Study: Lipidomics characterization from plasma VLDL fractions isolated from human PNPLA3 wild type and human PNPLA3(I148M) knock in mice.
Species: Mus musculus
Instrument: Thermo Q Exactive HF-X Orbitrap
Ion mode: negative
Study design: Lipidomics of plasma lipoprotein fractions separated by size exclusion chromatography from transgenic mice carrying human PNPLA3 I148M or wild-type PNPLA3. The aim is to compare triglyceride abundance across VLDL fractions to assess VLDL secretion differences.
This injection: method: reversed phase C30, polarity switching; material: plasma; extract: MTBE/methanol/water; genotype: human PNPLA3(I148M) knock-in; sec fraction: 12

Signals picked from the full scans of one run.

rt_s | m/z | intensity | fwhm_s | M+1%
298 | 250.981 | 6.2e4 | 21 | -
298 | 638.813 | 5.1e4 | 15 | -
299 | 242.176 | 7.9e4 | 16 | -
300 | 506.872 | 7.5e4 | 79 | -
300 | 224.803 | 5.8e4 | 10 | -
300 | 508.868 | 5.8e4 | 13 | -
301 | 380.931 | 4.6e4 | 12 | -
301 | 519.919 | 4.4e4 | 7 | -
302 | 522.910 | 7.8e4 | 69 | -
302 | 212.979 | 6.4e4 | 83 | -
302 | 534.866 | 5.0e4 | 12 | -
303 | 644.805 | 4.8e4 | 8 | -
304 | 285.909 | 6.4e4 | 23 | -
304 | 356.888 | 5.7e4 | 26 | -
304 | 229.051 | 7.4e4 | 20 | -
304 | 576.882 | 4.9e4 | 4 | -
305 | 224.969 | 1.2e5 | 8 | -
305 | 248.730 | 9.5e4 | 81 | -
305 | 272.899 | 4.7e4 | 16 | -
306 | 331.973 | 6.4e4 | 19 | -
306 | 470.913 | 4.7e4 | 7 | -
307 | 554.939 | 6.5e4 | 9 | -
307 | 348.882 | 6.2e4 | 16 | -
307 | 204.956 | 4.8e4 | 14 | -
308 | 316.096 | 5.3e4 | 9 | -
308 | 334.027 | 4.8e4 | 7 | -
308 | 574.818 | 4.8e4 | 6 | -
311 | 212.965 | 6.7e4 | 13 | -
312 | 508.893 | 8.8e4 | 21 | -
312 | 844.948 | 7.6e4 | 15 | -
312 | 587.907 | 6.5e4 | 17 | -
312 | 460.892 | 5.4e4 | 6 | -
313 | 248.949 | 1.5e5 | 4 | -
313 | 472.910 | 7.3e4 | 14 | -
314 | 224.966 | 1.0e5 | 11 | -
315 | 600.918 | 5.1e4 | 8 | -
316 | 222.897 | 9.2e4 | 4 | -
316 | 250.981 | 9.1e4 | 12 | -
316 | 227.906 | 9.0e4 | 15 | -
316 | 349.874 | 7.8e4 | 47 | -
316 | 362.876 | 7.0e4 | 8 | -
317 | 262.990 | 6.6e4 | 34 | -
317 | 272.051 | 6.1e4 | 20 | -
317 | 221.801 | 4.9e4 | 6 | -
318 | 248.827 | 7.0e4 | 8 | -
318 | 632.883 | 6.9e4 | 8 | -
319 | 249.964 | 6.6e4 | 8 | -
319 | 690.783 | 5.4e4 | 8 | -
319 | 316.961 | 4.5e4 | 7 | -
320 | 219.098 | 7.1e4 | 10 | -
320 | 460.892 | 6.9e4 | 9 | -
320 | 532.931 | 5.6e4 | 12 | -
321 | 227.028 | 5.6e4 | 18 | -
321 | 346.884 | 5.4e4 | 4 | -
321 | 668.842 | 5.0e4 | 17 | -
322 | 452.923 | 5.6e4 | 6 | -
322 | 573.890 | 5.0e4 | 16 | -
324 | 540.923 | 8.5e4 | 16 | -
324 | 542.853 | 8.4e4 | 39 | -
324 | 371.119 | 6.8e4 | 7 | -
324 | 574.819 | 4.4e4 | 13 | -
325 | 236.930 | 1.1e5 | 27 | -
325 | 634.880 | 7.4e4 | 47 | -
325 | 356.888 | 5.2e4 | 10 | -
326 | 564.895 | 5.4e4 | 4 | -
326 | 353.955 | 5.2e4 | 8 | -
327 | 486.952 | 7.7e4 | 89 | -
327 | 230.956 | 6.2e4 | 18 | -
327 | 201.099 | 4.7e4 | 10 | -
327 | 316.096 | 4.3e4 | 6 | -
328 | 229.008 | 7.5e4 | 17 | -
328 | 534.867 | 6.1e4 | 10 | -
328 | 243.061 | 5.5e4 | 7 | -
329 | 602.853 | 8.1e4 | 76 | -
329 | 392.820 | 7.0e4 | 6 | -
329 | 638.813 | 7.0e4 | 58 | -
329 | 236.106 | 4.9e4 | 5 | -
329 | 570.825 | 5.5e4 | 6 | -
330 | 508.893 | 6.5e4 | 5 | -
330 | 576.882 | 5.9e4 | 11 | -
331 | 249.120 | 6.7e4 | 5 | -
331 | 522.910 | 6.6e4 | 38 | -
331 | 554.939 | 4.4e4 | 8 | -
332 | 248.830 | 9.5e4 | 78 | -
332 | 590.898 | 7.3e4 | 76 | -
332 | 227.028 | 6.3e4 | 12 | -
332 | 494.872 | 4.2e4 | 6 | -
333 | 347.876 | 8.0e4 | 24 | -
333 | 204.957 | 6.3e4 | 5 | -
333 | 304.914 | 5.7e4 | 17 | -
333 | 346.884 | 4.6e4 | 10 | -
333 | 285.909 | 4.4e4 | 7 | -
334 | 480.960 | 7.0e4 | 13 | -
334 | 690.783 | 6.1e4 | 12 | -
334 | 426.886 | 5.5e4 | 10 | -
334 | 668.842 | 4.8e4 | 11 | -
335 | 248.938 | 1.6e5 | 14 | -
335 | 346.997 | 6.7e4 | 32 | -
335 | 632.883 | 5.8e4 | 13 | -
336 | 534.931 | 8.0e4 | 160 | -
336 | 225.908 | 6.4e4 | 14 | -
336 | 569.867 | 4.3e4 | 12 | -
337 | 312.920 | 4.6e4 | 7 | -
337 | 249.116 | 8.6e4 | 59 | -
337 | 636.878 | 4.8e4 | 12 | -
337 | 316.961 | 4.4e4 | 9 | -
340 | 219.098 | 7.6e4 | 11 | -
340 | 357.905 | 6.5e4 | 28 | -
340 | 272.051 | 6.4e4 | 12 | -
340 | 348.857 | 5.8e4 | 7 | -
340 | 504.877 | 5.7e4 | 9 | -
340 | 229.008 | 5.4e4 | 5 | -
341 | 301.526 | 5.2e4 | 28 | -
341 | 244.056 | 4.6e4 | 12 | -
342 | 242.177 | 6.3e4 | 10 | -
343 | 532.932 | 5.5e4 | 9 | -
343 | 243.060 | 5.4e4 | 12 | -
344 | 208.072 | 8.1e4 | 41 | -
344 | 490.859 | 7.2e4 | 82 | -
345 | 844.948 | 7.7e4 | 17 | -
345 | 540.923 | 6.9e4 | 13 | -
345 | 621.868 | 6.6e4 | 12 | -
345 | 285.909 | 6.1e4 | 7 | -
345 | 249.007 | 1.8e5 | 10 | -
345 | 316.096 | 8.0e4 | 12 | -
345 | 371.119 | 7.5e4 | 10 | -
345 | 231.048 | 4.9e4 | 18 | -
345 | 392.820 | 4.8e4 | 15 | -
346 | 250.980 | 6.5e4 | 29 | -
347 | 472.911 | 5.4e4 | 18 | -
347 | 554.939 | 5.0e4 | 7 | -
347 | 644.804 | 4.4e4 | 9 | -
348 | 229.008 | 7.7e4 | 4 | -
348 | 494.853 | 6.8e4 | 20 | -
348 | 506.872 | 5.0e4 | 10 | -
348 | 569.868 | 4.5e4 | 4 | -
349 | 249.215 | 8.3e4 | 12 | -
349 | 224.803 | 6.0e4 | 5 | -
349 | 235.919 | 5.3e4 | 8 | -
350 | 212.965 | 8.7e4 | 39 | -
350 | 642.807 | 8.6e4 | 79 | -
350 | 584.841 | 6.8e4 | 27 | -
350 | 470.913 | 6.6e4 | 20 | -
350 | 230.041 | 5.7e4 | 7 | -
351 | 229.051 | 7.6e4 | 11 | -
351 | 508.893 | 6.5e4 | 36 | -
351 | 390.822 | 4.9e4 | 8 | -
353 | 272.051 | 5.3e4 | 10 | -
353 | 219.098 | 5.0e4 | 5 | -
355 | 230.956 | 6.9e4 | 17 | -
356 | 504.877 | 5.5e4 | 10 | -
356 | 632.883 | 5.4e4 | 4 | -
357 | 224.965 | 1.2e5 | 6 | -
357 | 250.160 | 8.2e4 | 46 | -
357 | 371.876 | 5.4e4 | 11 | -
358 | 540.833 | 5.3e4 | 9 | -
359 | 584.841 | 6.9e4 | 23 | -
359 | 480.961 | 5.6e4 | 19 | -
361 | 362.876 | 1.5e5 | 4 | -
361 | 250.981 | 1.2e5 | 11 | -
361 | 285.909 | 9.7e4 | 16 | -
361 | 225.908 | 9.1e4 | 22 | -
361 | 304.915 | 8.4e4 | 13 | -
361 | 227.028 | 5.7e4 | 28 | -
361 | 668.842 | 7.8e4 | 16 | -
361 | 346.860 | 7.1e4 | 60 | -
361 | 219.098 | 6.0e4 | 20 | -
362 | 644.804 | 5.0e4 | 11 | -
362 | 380.931 | 4.9e4 | 6 | -
363 | 243.060 | 6.2e4 | 11 | -
364 | 590.898 | 7.7e4 | 26 | -
364 | 301.526 | 6.2e4 | 15 | -
364 | 572.822 | 5.2e4 | 10 | -
365 | 540.924 | 6.7e4 | 5 | -
365 | 456.898 | 6.4e4 | 29 | -
366 | 229.008 | 5.3e4 | 13 | -
367 | 371.119 | 6.6e4 | 20 | -
367 | 494.853 | 4.6e4 | 5 | -
368 | 235.919 | 5.3e4 | 12 | -
368 | 508.869 | 4.9e4 | 23 | -
369 | 505.903 | 5.2e4 | 8 | -
369 | 598.855 | 4.2e4 | 7 | -
369 | 249.214 | 6.6e4 | 9 | -
369 | 245.989 | 4.9e4 | 7 | -
370 | 576.883 | 6.5e4 | 18 | -
370 | 362.876 | 5.3e4 | 4 | -
370 | 548.882 | 4.8e4 | 6 | -
371 | 548.948 | 6.7e4 | 7 | -
372 | 452.923 | 6.7e4 | 58 | -
372 | 514.894 | 5.2e4 | 13 | -
373 | 668.841 | 5.2e4 | 9 | -
373 | 230.956 | 4.6e4 | 5 | -
375 | 376.068 | 5.6e4 | 6 | -
375 | 534.867 | 4.6e4 | 8 | -
376 | 486.952 | 7.5e4 | 38 | -
376 | 490.859 | 5.8e4 | 13 | -
377 | 572.821 | 4.8e4 | 5 | -
378 | 242.176 | 8.1e4 | 32 | -
378 | 248.730 | 1.0e5 | 9 | -
378 | 540.924 | 4.7e4 | 9 | -
